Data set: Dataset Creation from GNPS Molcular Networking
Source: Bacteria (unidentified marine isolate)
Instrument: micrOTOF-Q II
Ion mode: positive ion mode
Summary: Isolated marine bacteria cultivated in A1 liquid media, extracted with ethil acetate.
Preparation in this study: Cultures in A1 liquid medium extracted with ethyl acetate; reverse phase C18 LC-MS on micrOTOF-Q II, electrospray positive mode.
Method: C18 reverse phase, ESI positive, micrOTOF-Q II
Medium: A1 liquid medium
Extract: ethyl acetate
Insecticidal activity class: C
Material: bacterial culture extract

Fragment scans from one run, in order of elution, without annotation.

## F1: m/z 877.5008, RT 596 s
MEDIUM (10-30%): [479.9234 765.8099 873.9509]
LARGE (above 30% of base peak): [264.1536 344.1366 410.1232 444.2896 500.2428 576.3709 606.2346 875.0378]

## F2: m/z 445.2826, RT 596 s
MEDIUM (10-30%): [130.0612 324.1366 415.2551 441.0247]
LARGE (above 30% of base peak): [105.0253 253.1414 263.0779 264.0612 269.0742 270.2538 288.0796 290.0916 309.1762 311.2292 312.1931 313.0918 317.2057 335.2412 350.1112 353.1545 371.1281 376.0387 406.1584 408.1677 424.2106 427.1320 437.2616 443.2318]

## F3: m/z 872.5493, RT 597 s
MEDIUM (10-30%): [527.1663 527.6058 595.3269 765.8663 822.0365]
LARGE (above 30% of base peak): [71.0286 203.2568 342.1212 356.0898 367.1270 374.0005 433.3396 548.3174 576.3795]

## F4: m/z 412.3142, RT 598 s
SMALL (below 10%): [231.2497 326.1668]
MEDIUM (10-30%): [98.0362 184.0742 256.1054 257.0916 260.2312 277.1001 283.2158 292.8353 293.7471 314.1152 334.1422 354.0953 366.3185 377.1268 380.3015 390.0848 392.0721 397.7914 399.3055 409.1103 410.2747]
LARGE (above 30% of base peak): [98.0960 149.0693 269.0343 382.3059 398.3318]

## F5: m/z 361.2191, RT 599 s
SMALL (below 10%): [93.0497 101.0456 103.0492 122.0528 146.0611 147.0646 157.1922 158.1491 195.1150 257.1124 260.0827 289.1917 303.1678 304.1155 314.0803 318.1713 321.0425 324.2334 342.1404 343.0046 343.1910 344.1428 344.3058 345.1250 346.1293 359.2278 359.6781]
LARGE (above 30% of base peak): [361.2159]

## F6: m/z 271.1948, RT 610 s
SMALL (below 10%): [122.8446 252.0229]
MEDIUM (10-30%): [106.0663 119.0822 140.0460 141.0499 196.9549 269.0874 269.1727]
LARGE (above 30% of base peak): [115.0567 155.1060 168.0747 253.1133 254.1070]

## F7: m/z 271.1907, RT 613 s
SMALL (below 10%): [108.1373]
MEDIUM (10-30%): [103.0474 126.0009 156.0656 255.0967]
LARGE (above 30% of base peak): [100.0286 106.0574 107.0942 115.0549 236.0909 253.0928 254.1006 269.0682]

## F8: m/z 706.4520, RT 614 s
SMALL (below 10%): [254.0654 265.0909 271.0919 272.1500 293.0979 294.1600 299.1768 311.2004 332.1106 335.9416 367.3230 377.1419 386.0037 398.3354 399.3530 415.1196 428.3298 432.3616 433.3434 443.2810 494.8093 560.3676 663.2543 683.2104 702.3797 702.7191 704.4263]
LARGE (above 30% of base peak): [706.4515]

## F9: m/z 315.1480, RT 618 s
SMALL (below 10%): [108.0589 119.0812 121.0780 123.0879 127.8791 128.0681 130.0624 132.0650 136.0513 142.0696 170.0934 183.0842 257.1137 268.0860 269.1110 272.1199 280.0833 281.1001 282.1262 287.1595 290.0152 296.0984 298.1099 299.0874 299.1738 309.7652 313.2012]
LARGE (above 30% of base peak): [315.1488]

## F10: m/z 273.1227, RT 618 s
SMALL (below 10%): [256.0836]
MEDIUM (10-30%): [120.0762 126.0514 133.0098 134.0514 145.0659 248.0306 249.1928 252.8662 254.1075]
LARGE (above 30% of base peak): [112.0715 117.0586 130.0688 148.0922 184.0682 247.1937 253.0989 255.0845 271.1246 273.1205]

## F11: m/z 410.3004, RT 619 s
SMALL (below 10%): [98.0022 105.0669 108.9274 130.0506 198.7921 250.7201 263.1728 292.1003 293.1418 301.1162 306.0740 348.1500 349.7196 357.1365 366.1345 376.1569 378.1901 381.2726 389.9970 392.1534 394.2693 395.8321 398.3578 408.1543 408.2769]
MEDIUM (10-30%): [98.0928]
LARGE (above 30% of base peak): [410.3047]

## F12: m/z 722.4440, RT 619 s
SMALL (below 10%): [95.0462 98.0893 110.0745 253.0954 265.1344 280.1237 323.1520 326.2047 358.1387 368.3170 374.0934 392.0569 398.3144 399.3387 427.1330 432.3560 433.3654 463.2518 490.1888 494.2060 518.1751 561.3917 562.3889 664.6724 704.4169 719.2835 720.0161]
LARGE (above 30% of base peak): [722.4441]

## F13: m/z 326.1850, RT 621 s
SMALL (below 10%): [96.0754 105.0666 109.0691 110.0308 110.1058 121.0583 124.0531 124.1490 125.0690 126.0657 128.0493 132.0418 134.0525 137.0977 138.1073 141.0644 146.0490 153.1054 166.1416 181.1145 270.1247 281.2444 299.1905 307.1909 308.1436 324.1396]
MEDIUM (10-30%): [298.1904]
LARGE (above 30% of base peak): [326.1869]

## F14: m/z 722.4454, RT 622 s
SMALL (below 10%): [124.1009 143.0931 145.1039 398.3568 432.3430 433.3484 560.4028 634.0002 704.4218 706.4323]
LARGE (above 30% of base peak): [722.4460]

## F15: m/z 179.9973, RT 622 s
SMALL (below 10%): [109.0074 139.0769]
MEDIUM (10-30%): [91.0454 94.0684 97.9641 105.0416 107.9137 107.9950 109.0773 112.0848 120.9651 122.0101 125.0735 126.0509 133.0230 134.0624 136.0187 153.1402 179.9974]
LARGE (above 30% of base peak): [95.0599 107.0571 110.0766 121.0657]

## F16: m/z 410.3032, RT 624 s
SMALL (below 10%): [116.0493 151.0755 182.0788 251.0388 261.1540 265.9923 271.1581 274.0764 277.0932 283.0621 321.2014 334.1096 350.1583 350.2994 366.2820 367.2729 379.2910 381.2855 394.2847 396.2874 397.2963 398.3249 400.3547 400.4589 408.2085]
MEDIUM (10-30%): [98.0935 395.2824]
LARGE (above 30% of base peak): [410.3008]

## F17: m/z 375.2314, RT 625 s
SMALL (below 10%): [115.0587 116.0655 120.1476 149.1051 159.7970 227.1246 269.1825 279.0796 314.0911 321.1151 322.8783 325.1462 331.1427 332.0241 342.1485 344.1304 353.0321 355.1423 356.1414 357.1730 358.1172 358.2443 360.7701 367.8396 371.1672 372.2746 373.1834]
LARGE (above 30% of base peak): [375.2291]

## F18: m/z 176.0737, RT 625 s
SMALL (below 10%): [89.0359 91.0383 92.0202 93.0580 94.0575 102.0296 103.0435 109.0077 117.0930 118.0557 121.0339 128.0746 129.0402 131.0445 132.0382 133.0461 137.0415 143.0352 144.0374 145.0721 158.0544]
MEDIUM (10-30%): [105.0482 107.0495 130.0463]
LARGE (above 30% of base peak): [104.0460 114.0322 115.0394 116.0446]

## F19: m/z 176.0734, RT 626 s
SMALL (below 10%): [88.0245 89.0372 91.0456 93.0512 102.0343 103.0529 105.0476 107.0473 117.0455 118.0554 128.0492 130.0476 132.0573 144.0442]
MEDIUM (10-30%): [116.0465 133.0495 143.0343 176.0707]
LARGE (above 30% of base peak): [104.0468 114.0333 115.0399]

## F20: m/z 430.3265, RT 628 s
SMALL (below 10%): [91.0491 98.0931 105.0678 126.0750 144.0537 149.1311 256.0843 266.1568 269.1697 299.1940 324.1191 329.3010 342.1429 351.1226 360.1964 381.3079 382.3830 398.2891 410.3165 411.3002 412.1669 412.3105 414.3549 417.0491 418.6758]
MEDIUM (10-30%): [398.1550]
LARGE (above 30% of base peak): [428.3095 430.3319]

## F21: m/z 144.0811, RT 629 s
SMALL (below 10%): [113.1243 116.0094 116.1038]
LARGE (above 30% of base peak): [113.0287 115.0480 117.0601 144.0843]

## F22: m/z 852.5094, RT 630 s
MEDIUM (10-30%): [680.3965 696.5027 700.2430 728.9703]
LARGE (above 30% of base peak): [311.1420 357.7191 404.2097 436.3004 443.1917 537.0997 652.2369 708.4904 765.8040]

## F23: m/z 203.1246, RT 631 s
SMALL (below 10%): [89.0333 102.0420 103.0518 104.0481 118.0636 126.0442 127.0539 128.0503 129.0559 142.0674 155.0598]
MEDIUM (10-30%): [91.0500 116.0567 145.0827]
LARGE (above 30% of base peak): [115.0534 117.0599 143.0720 144.0804]

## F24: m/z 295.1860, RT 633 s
SMALL (below 10%): [96.0617 110.0889 164.1213 167.0614 206.9561 220.1845 236.7702 275.1624 276.1091 277.1707 280.0828 281.0949 293.1029]
LARGE (above 30% of base peak): [295.1837]

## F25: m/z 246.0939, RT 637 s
SMALL (below 10%): [114.9556]
MEDIUM (10-30%): [103.0671 107.0589 113.0090 115.0559 118.0255 144.0957 147.0919]
LARGE (above 30% of base peak): [91.0481 101.0509 112.0286 119.0622 130.0421]

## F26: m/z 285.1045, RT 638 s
SMALL (below 10%): [99.0375 99.1082 106.0584 107.0484 107.1145 112.0877 127.1089 130.0748 135.0745 156.9628 226.0522 253.0822 254.0855 255.0968 267.1084 268.1106 269.1371 270.1332 271.1061 280.8862 281.2793 283.1124]
LARGE (above 30% of base peak): [285.1031]

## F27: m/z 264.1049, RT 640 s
SMALL (below 10%): [105.0794 112.0733 118.0642 132.0308 132.9033 141.0812 247.1029 250.0768]
MEDIUM (10-30%): [94.0639 96.9969 99.0883 103.0524 104.0543 116.0573 129.0719 131.0638 133.0950 134.0803 137.0333 145.0750 169.0811 182.1380 198.0795 248.0855 262.2031]
LARGE (above 30% of base peak): [115.0590 130.0670 246.0999]

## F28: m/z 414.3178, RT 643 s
MEDIUM (10-30%): [93.0688 99.1023 101.0495 105.0648 110.0522 114.0892 158.0512 221.1000 264.0681 276.9948 281.1660 292.2189 316.1116 328.2583 339.1425 360.1268 367.2065 377.2230 379.2688 380.3058 397.0812 398.3573 412.4348]
LARGE (above 30% of base peak): [98.0914 290.1897 396.3294 397.3130 412.3129]

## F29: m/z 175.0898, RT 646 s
SMALL (below 10%): [103.9511 120.0333 133.9239 146.8115]
MEDIUM (10-30%): [91.0454 107.0525 116.0452 117.0481 118.0946 121.0790 131.0607 143.0667 143.9763 146.0765 148.0651 161.0636]
LARGE (above 30% of base peak): [89.0406 104.0468 105.0480 106.0516 115.0461 128.0434 132.0639 133.0707 173.0760]

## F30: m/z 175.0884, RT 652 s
MEDIUM (10-30%): [105.0573 106.0529 107.0583 114.0205 119.0569 122.1442]
LARGE (above 30% of base peak): [103.0324 104.0460 115.0452 118.0571 120.0770 130.0605 132.0672 161.0604]

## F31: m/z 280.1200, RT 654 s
SMALL (below 10%): [262.7618]
MEDIUM (10-30%): [262.1227 264.1735 277.9474]
LARGE (above 30% of base peak): [108.0415 115.0853 128.0411 132.0549 134.0586 135.0631 165.0246 195.0634 253.1341 261.2156 263.1127 265.1033 278.1075 280.1176]

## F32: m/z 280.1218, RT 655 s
MEDIUM (10-30%): [89.0554 119.0659 124.0231 132.0419 133.1228 135.0764 152.1179 180.0785 180.8574 193.7699 223.9498]
LARGE (above 30% of base peak): [107.0778 108.0436 122.0581 149.0889 280.1205]

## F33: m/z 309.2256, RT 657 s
SMALL (below 10%): [105.0596 118.9858 213.9618]
MEDIUM (10-30%): [279.1353 281.1132 298.1786]
LARGE (above 30% of base peak): [92.0511 106.0730 107.0717 117.0748 121.0654 122.0779 146.0834 280.1088 286.0338 290.2193 307.1968]

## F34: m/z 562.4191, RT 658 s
SMALL (below 10%): [400.3552 559.3953]
MEDIUM (10-30%): [98.0916]
LARGE (above 30% of base peak): [560.3929]

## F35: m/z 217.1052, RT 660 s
SMALL (below 10%): [92.0420 104.0011 104.9792 106.0547 115.0531 120.0485 134.0618 157.0715 173.0764 174.0951]
MEDIUM (10-30%): [96.0728 103.0492 104.0537 109.0727 119.0592 123.0607 129.0537 130.0619 131.0551 133.0431 140.0534 146.0736 162.0894]
LARGE (above 30% of base peak): [107.0492 108.0607 117.0555 118.0601 145.0766]

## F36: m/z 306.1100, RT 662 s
SMALL (below 10%): [98.0529 104.0492 109.0790 111.0567 115.0578 120.0774 122.0768 129.0509 153.0970 179.1600 217.0921 218.0849 246.0907 247.0760 260.1228 263.1053 272.0910 273.8937 275.0881 278.1095 279.1706 288.0923 288.1989 290.2127 302.0444 304.1738]
MEDIUM (10-30%): [274.0852]
LARGE (above 30% of base peak): [306.1084]

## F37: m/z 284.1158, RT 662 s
SMALL (below 10%): [89.0573 92.0478 97.0540 106.0585 117.0511 118.0630 130.0615 134.0631 140.0515 167.0553 169.0732 196.1270 255.1077 256.0865 264.1180 265.0452 265.1167 265.2014 267.0933 278.9849]
MEDIUM (10-30%): [115.0500 282.1034]
LARGE (above 30% of base peak): [284.1181]

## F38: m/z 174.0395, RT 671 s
MEDIUM (10-30%): [115.0758 115.9833 121.0041 134.0322]
LARGE (above 30% of base peak): [92.9737 102.0445 103.0553 104.0534 114.0263 118.0940 129.0556 130.0891 131.0981 132.0499 147.0236 155.0727]

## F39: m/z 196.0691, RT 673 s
SMALL (below 10%): [94.0559 110.9951 166.0708]
MEDIUM (10-30%): [93.0591 96.0071 98.0541 104.0486 106.0543 108.0536 110.0688 115.0456 116.0097 118.0547 122.0786 123.0618 124.0158 133.0251 148.0571]
LARGE (above 30% of base peak): [107.0411 121.0586]

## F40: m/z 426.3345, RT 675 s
SMALL (below 10%): [108.9863 109.0874 128.0575 208.1324 260.9847 261.2608 262.0266 297.1646 311.9412 314.0827 318.0237 333.1266 355.2721 359.1724 396.2925 406.1919 406.3089 407.1606 410.3018 412.3136 414.2875 424.3050]
LARGE (above 30% of base peak): [426.3340]

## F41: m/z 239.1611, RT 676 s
SMALL (below 10%): [91.0424 103.0709 110.0625 116.0485 121.0603 123.0460 127.0665 128.0589 132.0548 135.0985 142.0643 153.0520 166.0587 168.0620 181.0632 183.1007 195.0901]
MEDIUM (10-30%): [105.0571 129.0564 130.0672 131.0709 140.0488 141.0464 156.0696]
LARGE (above 30% of base peak): [115.0545 154.0659 155.0720 182.0895]

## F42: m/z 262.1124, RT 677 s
MEDIUM (10-30%): [91.0483 93.0443 106.0511 120.0729 152.0755 173.0968 260.1412]
LARGE (above 30% of base peak): [262.1101]

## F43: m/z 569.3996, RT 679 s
SMALL (below 10%): [67.0512 126.0941 130.0425 135.0696 261.2221 272.0730 287.1811 290.0604 295.1720 311.8025 313.0810 330.2097 353.1191 358.2064 362.2035 418.1376 419.3594 450.0788 482.1375 508.1222 566.2921 566.4521 566.6869 566.8892 567.1592 567.6033]
MEDIUM (10-30%): [567.3745]
LARGE (above 30% of base peak): [569.3968]

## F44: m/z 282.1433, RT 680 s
SMALL (below 10%): [92.0538 102.0421 104.0440 106.0389 107.0453 115.0465 118.0600 119.0522 137.9925 139.0314 140.0179 145.0927 164.0159 180.0535 181.0197 196.0659 246.0924 265.0969]
MEDIUM (10-30%): [120.0475 149.0629 263.1136 264.1126]
LARGE (above 30% of base peak): [121.0474 122.0574 123.0620 148.0618 262.1096 280.1211]

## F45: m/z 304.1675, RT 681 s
MEDIUM (10-30%): [123.0746 277.9929 302.2165]
LARGE (above 30% of base peak): [81.0492 96.0723 113.1121 114.1147 120.0715 132.0385 141.0970 142.0279 156.1086 259.1305 263.1174 270.1727 273.1279 285.1977 304.1719]

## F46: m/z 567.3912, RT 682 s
SMALL (below 10%): [116.0482 185.9143 253.0876 284.0959 286.0991 288.0877 295.1719 305.1335 311.0951 313.0587 313.2708 356.2201 387.3016 391.1497 392.1231 406.2247 421.0876 433.1691 435.1617 462.7874 485.2539 524.2686 547.2823 548.2151 551.3633 565.3714]
MEDIUM (10-30%): [290.7881]
LARGE (above 30% of base peak): [567.3875]

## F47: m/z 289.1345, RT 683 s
SMALL (below 10%): [103.0493 109.0522 144.8990 144.9925 147.0730 249.2037 257.7200 261.2201 272.8110 274.0957 275.9948 276.1235 287.1405]
MEDIUM (10-30%): [107.0698 111.0384 119.0614 120.0811 166.0604 222.1639 257.1102 271.1504 287.2365]
LARGE (above 30% of base peak): [289.1335]

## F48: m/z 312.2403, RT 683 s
MEDIUM (10-30%): [118.0648 142.8234 267.1766 271.1070 278.8871 283.1406 295.0994 300.0678]
LARGE (above 30% of base peak): [107.0698 117.0868 120.0670 121.0560 122.1069 123.0706 124.0677 138.1216 279.9026 280.1431 286.2053 295.2109 296.0468]

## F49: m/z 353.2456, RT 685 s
MEDIUM (10-30%): [122.0254 145.0457 165.8332 334.1141 334.2102]
LARGE (above 30% of base peak): [105.0761 107.1007 120.0845 122.1215 160.0720 172.0841 204.0661 250.1459 276.1487 278.0837 291.1071 296.0071 302.2048 304.1122 320.1761 321.1188 322.2283 323.1218 324.1292 335.1068 337.1380 347.1436 351.1322]

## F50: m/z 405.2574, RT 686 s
MEDIUM (10-30%): [205.9932 278.0984 286.8814 345.0533 403.3944]
LARGE (above 30% of base peak): [99.0185 105.0711 121.0731 133.0720 169.0791 228.0819 273.0575 287.9429 290.0775 295.0603 312.1990 315.1010 316.1680 322.1160 362.0934 372.0549 380.2931 385.2016 386.1954 389.2515 399.3512 402.2177 403.2039]

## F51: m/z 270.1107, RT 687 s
SMALL (below 10%): [99.0357 252.8278]
MEDIUM (10-30%): [106.0907 110.8518 114.0345]
LARGE (above 30% of base peak): [54.9088 58.9878 95.0302 103.0505 130.0636 134.0748 167.0767 252.1340 253.1247 254.8828 256.0497]
